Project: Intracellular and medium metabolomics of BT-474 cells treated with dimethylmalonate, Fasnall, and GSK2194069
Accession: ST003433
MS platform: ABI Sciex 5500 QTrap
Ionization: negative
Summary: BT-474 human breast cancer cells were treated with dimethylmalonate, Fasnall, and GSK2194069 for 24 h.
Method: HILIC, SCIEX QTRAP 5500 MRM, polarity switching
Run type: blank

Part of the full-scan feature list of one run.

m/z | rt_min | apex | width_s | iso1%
269.249 | 0.98 | 2.9e3 | 8 | -
255.230 | 1.34 | 2.6e4 | 29 | -
227.202 | 1.34 | 8.3e3 | 17 | -
253.217 | 1.42 | 3.3e3 | 18 | -
143.108 | 1.49 | 1.1e5 | 9 | -
269.249 | 1.58 | 3.8e3 | 33 | -
253.217 | 1.95 | 1.3e3 | 6 | -
59.014 | 2.55 | 1.2e6 | 120 | -
73.030 | 2.82 | 1.1e5 | 15 | -
44.998 | 2.85 | 2.8e6 | 120 | -
88.052 | 2.85 | 5.1e4 | 10 | -
120.012 | 5.58 | 8.9e3 | 5 | -
128.035 | 6.06 | 1.8e2 | 11 | -
102.056 | 6.17 | 6.5e3 | 25 | -
88.040 | 6.22 | 8.4e3 | 4 | -
120.012 | 6.24 | 2.7e4 | 5 | -
88.040 | 6.28 | 8.4e3 | 7 | -
88.040 | 6.39 | 8.8e3 | 18 | -
128.035 | 6.66 | 4.3e2 | 10 | -
74.007 | 6.77 | 4.8e2 | 12 | -
88.040 | 6.79 | 8.7e3 | 15 | -
99.009 | 6.85 | 4.0e3 | 116 | -
71.014 | 6.99 | 7.1e3 | 7 | -
73.033 | 7.01 | 1.1e4 | 182 | -
88.040 | 7.01 | 7.5e3 | 13 | -
88.040 | 7.07 | 8.1e3 | 7 | -
120.012 | 7.21 | 2.5e3 | 18 | -
88.040 | 7.48 | 7.8e3 | 71 | -
115.004 | 7.70 | 7.1e3 | 78 | -
71.014 | 8.11 | 5.5e3 | 9 | -
71.014 | 8.51 | 5.7e3 | 29 | -
111.009 | 9.66 | 6.1e3 | 40 | -
173.009 | 9.73 | 1.4e3 | 25 | -
87.009 | 10.92 | 3.0e3 | 325 | -
156.078 | 12.91 | 2.8e2 | 32 | -
131.083 | 12.96 | 4.0e3 | 33 | -
156.078 | 13.78 | 1.0e2 | 4 | -
156.078 | 13.86 | 1.0e2 | 2 | -
156.078 | 14.01 | 1.2e2 | 2 | -
156.078 | 14.17 | 9.6e1 | 3 | -
156.078 | 14.32 | 9.2e1 | 3 | -
156.078 | 14.50 | 7.6e1 | 3 | -
156.078 | 14.55 | 1.0e2 | 1 | -
156.078 | 14.65 | 8.0e1 | 3 | -
156.078 | 14.81 | 8.0e1 | 2 | -
156.078 | 14.86 | 6.8e1 | 2 | -
156.078 | 15.05 | 6.0e1 | 3 | -
156.078 | 15.17 | 6.0e1 | 1 | -
156.078 | 15.52 | 5.2e1 | 1 | -
156.078 | 15.77 | 6.0e1 | 2 | -
156.078 | 15.89 | 5.2e1 | 2 | -
156.078 | 16.03 | 5.2e1 | 2 | -
156.078 | 16.06 | 5.2e1 | 2 | -
156.078 | 16.19 | 5.6e1 | 2 | -
156.078 | 16.39 | 5.2e1 | 3 | -
156.078 | 16.56 | 5.2e1 | 3 | -
156.078 | 16.72 | 5.6e1 | 1 | -
156.078 | 16.93 | 5.6e1 | 4 | -
156.078 | 16.96 | 5.6e1 | 2 | -
